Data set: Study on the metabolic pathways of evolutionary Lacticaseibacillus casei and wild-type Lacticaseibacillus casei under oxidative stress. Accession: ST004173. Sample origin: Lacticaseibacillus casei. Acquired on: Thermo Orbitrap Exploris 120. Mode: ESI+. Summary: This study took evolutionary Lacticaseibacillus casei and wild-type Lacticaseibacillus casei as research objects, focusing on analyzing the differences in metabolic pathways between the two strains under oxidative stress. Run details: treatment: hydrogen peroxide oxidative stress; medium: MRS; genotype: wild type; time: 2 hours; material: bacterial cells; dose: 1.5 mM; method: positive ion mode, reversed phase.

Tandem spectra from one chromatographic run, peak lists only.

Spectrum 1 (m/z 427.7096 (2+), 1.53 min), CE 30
# Large [>10%]
102.055, 127.087, 141.066, 159.076, 175.119, 187.071, 255.144, 277.655, 278.149, 312.168, 329.193, 411.235, 440.227, 554.305, 555.294, 611.328, 668.347, 669.337

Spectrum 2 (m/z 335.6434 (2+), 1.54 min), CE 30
# Large [>10%]
76.039, 86.096, 88.039, 110.071, 145.061, 164.082, 167.093, 178.061, 190.090, 191.066, 195.087, 226.616, 263.150, 349.127, 367.134, 452.225, 480.217
# Small [<10%]
129.102

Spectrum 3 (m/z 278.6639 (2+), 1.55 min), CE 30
# Large [>10%]
70.065, 72.081, 101.071, 129.066, 175.119, 255.145, 272.172, 312.167, 329.193, 428.262
# Small [<10%]
129.102, 143.118, 157.096, 166.053, 215.114, 330.195, 411.235, 429.265

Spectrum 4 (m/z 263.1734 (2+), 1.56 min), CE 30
# Large [>10%]
70.065, 86.096, 120.081, 129.103, 147.113, 157.134, 226.156, 244.166, 341.219
# Small [<10%]
72.081, 84.081, 98.060, 126.055, 158.137, 171.114, 185.128, 245.169, 342.221

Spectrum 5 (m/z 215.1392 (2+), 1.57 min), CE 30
# Large [>10%]
70.065, 72.081, 116.071, 215.139
# Small [<10%]
74.060, 86.096, 127.087, 175.119, 272.171, 329.193

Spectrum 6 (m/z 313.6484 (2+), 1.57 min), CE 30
# Large [>10%]
70.065, 72.081, 84.044, 84.081, 86.096, 101.071, 106.050, 110.071, 118.086, 127.087, 129.102, 155.082, 175.108, 181.097, 195.088, 209.092, 325.150, 400.232

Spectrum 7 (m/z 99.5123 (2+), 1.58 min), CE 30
# Large [>10%]
88.004

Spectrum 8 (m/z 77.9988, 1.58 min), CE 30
# Large [>10%]
42.337, 51.334, 52.636, 58.189, 69.747, 77.999

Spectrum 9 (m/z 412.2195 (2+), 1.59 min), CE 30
# Large [>10%]
101.071, 129.066, 129.102, 141.103, 143.082, 155.081, 169.097, 171.076, 187.108, 226.118, 244.129, 263.652, 348.687, 358.210, 396.188, 526.299, 583.320, 696.371

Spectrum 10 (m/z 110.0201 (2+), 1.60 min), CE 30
# Large [>10%]
77.999, 87.004, 89.507, 98.512, 113.964
# Small [<10%]
68.993, 78.500, 78.999, 82.997, 87.505, 88.004, 90.008, 90.507, 99.013, 99.512, 110.020, 131.974

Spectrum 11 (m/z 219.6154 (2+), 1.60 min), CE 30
# Large [>10%]
84.081, 120.081, 228.123
# Small [<10%]
70.065, 72.081, 74.060, 86.097, 121.084, 123.078, 129.102, 130.592, 137.107, 163.597, 166.087, 176.092, 179.118, 210.112, 227.139

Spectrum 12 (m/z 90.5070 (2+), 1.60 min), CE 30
# Large [>10%]
42.034, 44.050, 77.999, 78.500, 78.999, 87.004, 87.505, 88.004, 113.964, 115.964
# Small [<10%]
79.018, 90.507, 97.010, 99.014, 99.512, 114.966, 131.974, 133.975

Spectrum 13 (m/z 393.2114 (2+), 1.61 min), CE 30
# Large [>10%]
84.081, 86.060, 86.097, 99.055, 117.066, 129.102, 143.081, 145.061, 171.076, 242.114, 244.166, 301.187, 321.185, 321.687, 370.209, 398.202, 528.314, 641.362

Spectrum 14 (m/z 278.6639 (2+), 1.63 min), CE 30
# Large [>10%]
70.065, 72.081, 101.071, 129.066, 175.119, 272.172, 312.167, 329.193, 428.262
# Small [<10%]
112.087, 127.086, 143.118, 155.081, 157.097, 255.145, 330.196, 411.235, 429.267

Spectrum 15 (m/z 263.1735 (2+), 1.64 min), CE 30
# Large [>10%]
70.065, 84.081, 86.096, 129.102, 147.112, 157.133, 226.154, 244.166, 341.219
# Small [<10%]
72.081, 126.055, 130.086, 158.136, 171.114, 185.130, 195.113, 245.168, 342.220

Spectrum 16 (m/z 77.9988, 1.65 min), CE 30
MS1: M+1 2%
# Large [>10%]
40.677, 42.034, 72.065

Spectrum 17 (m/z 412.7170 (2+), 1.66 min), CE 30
# Large [>10%]
101.071, 129.066, 129.102, 143.082, 155.082, 171.077, 187.107, 226.155, 227.103, 237.123, 244.129, 263.654, 301.186, 348.687, 396.188, 526.299, 583.319, 696.365

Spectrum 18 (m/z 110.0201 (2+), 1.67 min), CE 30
# Large [>10%]
77.999, 87.004, 89.507, 98.512, 113.964
# Small [<10%]
68.993, 78.500, 82.997, 87.505, 88.004, 90.008, 99.013, 99.512, 110.020, 131.974

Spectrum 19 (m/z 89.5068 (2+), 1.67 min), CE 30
# Large [>10%]
42.034, 44.049, 77.999, 82.997, 87.004, 113.964
# Small [<10%]
57.486, 68.993, 78.500, 87.505, 89.507, 96.010, 98.512, 131.974

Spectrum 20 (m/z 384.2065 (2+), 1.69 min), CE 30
# Large [>10%]
84.081, 86.060, 101.071, 110.071, 129.066, 129.102, 143.081, 171.076, 235.142, 244.165, 301.187, 320.178, 320.677, 396.189, 469.277, 481.250, 526.298, 639.348

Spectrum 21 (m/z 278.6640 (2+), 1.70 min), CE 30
# Large [>10%]
70.065, 72.081, 86.096, 101.071, 129.066, 166.053, 175.119, 215.139, 253.030, 272.172, 312.166, 329.193, 428.262
# Small [<10%]
129.102, 255.145, 330.197, 429.264, 485.284

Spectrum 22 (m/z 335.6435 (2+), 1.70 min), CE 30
# Large [>10%]
76.039, 86.096, 88.039, 110.071, 143.118, 145.061, 166.053, 167.093, 178.061, 191.066, 195.087, 217.611, 226.615, 249.146, 329.193, 367.134, 400.230, 480.221

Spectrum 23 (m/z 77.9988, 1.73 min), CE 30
# Large [>10%]
63.445, 77.999

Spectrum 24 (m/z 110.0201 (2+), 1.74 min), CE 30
# Large [>10%]
77.999, 87.004, 89.507, 98.512, 113.964
# Small [<10%]
68.993, 78.500, 78.999, 82.997, 87.505, 88.004, 90.008, 90.507, 99.013, 99.512, 110.020, 131.974

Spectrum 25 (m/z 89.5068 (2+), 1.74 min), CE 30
# Large [>10%]
42.034, 68.994, 77.999, 82.997, 87.004, 113.964
# Small [<10%]
44.050, 78.500, 87.505, 89.507, 98.512, 131.974

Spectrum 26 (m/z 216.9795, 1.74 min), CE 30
# Large [>10%]
72.081
# Small [<10%]
99.044, 118.086

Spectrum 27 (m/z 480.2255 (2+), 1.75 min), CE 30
# Large [>10%]
101.071, 127.050, 129.066, 129.102, 145.061, 155.082, 173.056, 186.124, 199.072, 244.094, 294.654, 299.172, 414.199, 418.229, 475.251, 570.288, 588.298, 589.301

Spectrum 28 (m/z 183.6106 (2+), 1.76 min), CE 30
# Large [>10%]
69.070, 70.065, 86.096, 97.969, 110.071, 113.964, 116.071, 141.959, 156.077, 235.119, 253.130
# Small [<10%]
87.100, 111.075, 138.066, 142.960, 159.969, 166.061, 236.123

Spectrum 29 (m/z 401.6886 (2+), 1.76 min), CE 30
# Large [>10%]
86.097, 127.086, 129.102, 155.082, 187.108, 244.130, 245.132, 302.154, 317.114, 458.198, 487.227, 572.241, 588.273, 598.258, 616.270, 617.274
# Small [<10%]
430.203, 544.283

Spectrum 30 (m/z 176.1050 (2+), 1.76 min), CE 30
# Large [>10%]
84.081, 114.972, 120.081, 129.102, 166.086
# Small [<10%]
76.039, 85.084, 86.097, 101.107, 110.071, 121.084, 130.106, 135.926, 147.113, 149.024, 158.961, 277.154, 294.181

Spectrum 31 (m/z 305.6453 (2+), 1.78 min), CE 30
# Large [>10%]
70.065, 72.081, 84.044, 86.060, 86.096, 110.071, 127.087, 155.081, 171.077, 173.129, 189.087, 215.140, 325.151
# Small [<10%]
159.077, 201.124, 268.129, 286.139, 422.203

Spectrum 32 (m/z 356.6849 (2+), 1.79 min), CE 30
# Large [>10%]
84.081, 127.087, 129.102, 142.050, 147.076, 155.082, 159.076, 187.071, 224.078, 235.142, 244.165, 301.187, 333.021, 372.225, 469.275, 526.299, 527.304, 597.340

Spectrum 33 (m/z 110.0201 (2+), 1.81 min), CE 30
# Large [>10%]
77.999, 87.004, 89.507, 98.512, 113.964
# Small [<10%]
68.993, 78.500, 82.997, 87.505, 88.004, 90.008, 90.507, 99.512, 131.974

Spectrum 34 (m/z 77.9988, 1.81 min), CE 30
# Large [>10%]
42.034

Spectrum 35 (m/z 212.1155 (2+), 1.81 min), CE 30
# Large [>10%]
84.081, 86.097, 120.081, 129.102, 136.076, 144.995, 147.113, 276.155
# Small [<10%]
70.065, 84.044, 101.107, 102.055, 103.054, 121.085, 130.086, 168.010, 195.075, 259.128

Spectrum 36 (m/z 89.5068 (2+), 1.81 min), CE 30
# Large [>10%]
42.034, 44.049, 77.999, 82.996, 87.004, 113.964
# Small [<10%]
66.491, 68.993, 78.501, 87.506, 89.507, 98.512, 131.974

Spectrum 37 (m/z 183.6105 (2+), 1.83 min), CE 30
# Large [>10%]
69.070, 70.065, 86.096, 97.969, 110.071, 113.964, 116.071, 141.959, 156.077, 235.119, 253.130
# Small [<10%]
87.100, 111.075, 138.066, 159.970, 166.061, 234.124, 236.122

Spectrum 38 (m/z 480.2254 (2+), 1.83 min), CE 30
# Large [>10%]
101.071, 127.050, 129.066, 129.102, 145.061, 173.056, 186.124, 199.071, 244.093, 294.653, 299.172, 414.199, 418.230, 471.219, 475.253, 570.290, 588.299, 589.301

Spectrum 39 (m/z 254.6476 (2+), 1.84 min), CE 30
# Large [>10%]
84.045, 84.081, 86.096, 110.071, 111.075, 129.102, 156.077, 175.103, 194.129, 195.113, 231.124, 236.122, 359.182
# Small [<10%]
70.065, 72.081, 132.102, 157.080, 222.123

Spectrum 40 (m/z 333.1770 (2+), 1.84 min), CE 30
# Large [>10%]
86.096, 129.102, 173.128, 175.108
# Small [<10%]
86.060, 118.086, 120.081, 131.081, 159.076, 201.123, 219.134, 228.135, 267.134, 272.087, 272.588, 281.090, 315.161, 494.133

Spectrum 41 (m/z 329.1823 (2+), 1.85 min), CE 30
# Large [>10%]
70.065, 72.081, 86.096, 127.087, 155.082, 216.098, 226.155, 254.149
# Small [<10%]
84.044, 129.102, 143.118, 173.092, 175.119, 197.129, 257.172, 272.161, 312.164, 488.258

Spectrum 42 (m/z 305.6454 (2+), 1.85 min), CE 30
# Large [>10%]
70.065, 84.081, 86.060, 86.097, 110.071, 127.087, 155.082, 171.077, 173.129, 189.087, 268.129, 325.150, 422.203
# Small [<10%]
72.081, 84.045, 129.102, 283.040, 286.141

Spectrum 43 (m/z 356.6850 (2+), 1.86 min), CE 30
# Large [>10%]
84.081, 127.087, 129.102, 141.066, 142.050, 155.081, 159.076, 187.071, 224.078, 235.142, 244.165, 260.124, 301.188, 372.224, 469.278, 526.299, 527.304, 597.337

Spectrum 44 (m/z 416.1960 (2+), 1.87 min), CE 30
# Large [>10%]
129.102, 145.061, 173.056, 186.124, 199.071, 294.653, 299.171, 414.198, 475.253, 588.299
# Small [<10%]
118.087, 127.051, 198.089, 216.098, 260.125, 295.154, 471.218, 570.289

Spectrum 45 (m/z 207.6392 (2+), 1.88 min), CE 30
# Large [>10%]
69.070, 70.065, 84.081, 86.096, 127.087, 129.102, 147.113, 155.082, 244.166, 301.187
# Small [<10%]
110.072, 115.087, 130.086, 136.076, 143.117, 146.060, 149.060, 226.155

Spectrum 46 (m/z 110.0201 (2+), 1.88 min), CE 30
# Large [>10%]
77.999, 87.004, 89.507, 98.512, 113.964
# Small [<10%]
68.993, 78.500, 78.999, 82.997, 87.505, 88.004, 90.008, 90.507, 99.512, 110.020, 131.974

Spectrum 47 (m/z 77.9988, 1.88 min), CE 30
# Large [>10%]
42.592, 72.119, 77.999

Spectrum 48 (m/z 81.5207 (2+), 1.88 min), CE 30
# Large [>10%]
42.034, 49.499, 53.039, 56.965, 58.505, 61.007, 67.510, 70.013, 79.018, 79.054
# Small [<10%]
40.946, 65.584, 70.154, 70.734

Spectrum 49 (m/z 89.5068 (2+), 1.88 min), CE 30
# Large [>10%]
42.034, 77.999, 82.997, 87.004, 113.964
# Small [<10%]
44.049, 68.994, 78.500, 87.506, 89.507, 96.009, 98.512, 131.974

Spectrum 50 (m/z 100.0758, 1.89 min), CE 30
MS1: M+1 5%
# Large [>10%]
100.076
# Small [<10%]
88.004

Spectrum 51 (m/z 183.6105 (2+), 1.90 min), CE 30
# Large [>10%]
69.070, 70.065, 86.096, 97.969, 110.071, 116.071, 141.959, 235.119, 253.130
# Small [<10%]
87.100, 97.076, 113.964, 138.066, 156.077, 166.061, 236.122

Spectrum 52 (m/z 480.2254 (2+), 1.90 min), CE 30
# Large [>10%]
101.071, 127.050, 129.066, 129.102, 145.061, 173.056, 186.124, 199.071, 244.093, 294.653, 295.154, 299.172, 414.199, 418.230, 471.221, 570.290, 588.299, 589.300

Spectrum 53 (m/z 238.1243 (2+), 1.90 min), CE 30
# Large [>10%]
86.096, 132.081, 159.092, 170.060, 272.135, 289.162
# Small [<10%]
70.065, 84.081, 98.060, 112.087, 129.102, 130.066, 163.584, 171.064, 229.611, 230.113, 290.166, 344.167

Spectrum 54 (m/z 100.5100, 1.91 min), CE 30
# Large [>10%]
100.076
# Small [<10%]
100.040

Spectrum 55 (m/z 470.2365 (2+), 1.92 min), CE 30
# Large [>10%]
147.077, 169.098, 171.077, 197.103, 313.158, 315.167, 347.686, 361.683, 427.241, 455.233, 470.230, 485.235, 597.310, 625.306, 626.307, 765.399, 766.401, 793.398

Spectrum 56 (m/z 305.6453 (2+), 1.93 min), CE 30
# Large [>10%]
70.065, 86.060, 86.096, 127.087, 155.082, 171.077, 173.128, 189.087, 268.130, 325.151
# Small [<10%]
68.049, 72.081, 84.081, 167.082, 286.140, 297.156, 326.154, 422.203

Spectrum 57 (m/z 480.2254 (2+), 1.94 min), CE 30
# Large [>10%]
101.071, 129.066, 129.102, 145.061, 173.056, 186.124, 199.071, 216.098, 244.093, 294.653, 295.155, 299.172, 361.148, 414.200, 418.228, 570.285, 588.298, 589.301

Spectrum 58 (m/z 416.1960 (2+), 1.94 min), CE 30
# Large [>10%]
129.102, 145.061, 173.056, 186.123, 199.072, 294.653, 299.171, 414.199, 475.253, 570.289, 588.299
# Small [<10%]
171.076, 216.097, 295.153, 418.231, 471.221, 489.230, 589.301

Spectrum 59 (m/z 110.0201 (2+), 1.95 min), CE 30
# Large [>10%]
77.999, 87.004, 89.507, 98.512, 113.964
# Small [<10%]
68.993, 78.500, 82.997, 87.505, 88.004, 90.008, 99.512, 110.020, 131.974

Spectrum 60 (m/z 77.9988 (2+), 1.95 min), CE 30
# Large [>10%]
50.088, 54.417, 72.870, 74.798, 86.206, 87.004, 92.733, 113.963, 128.278
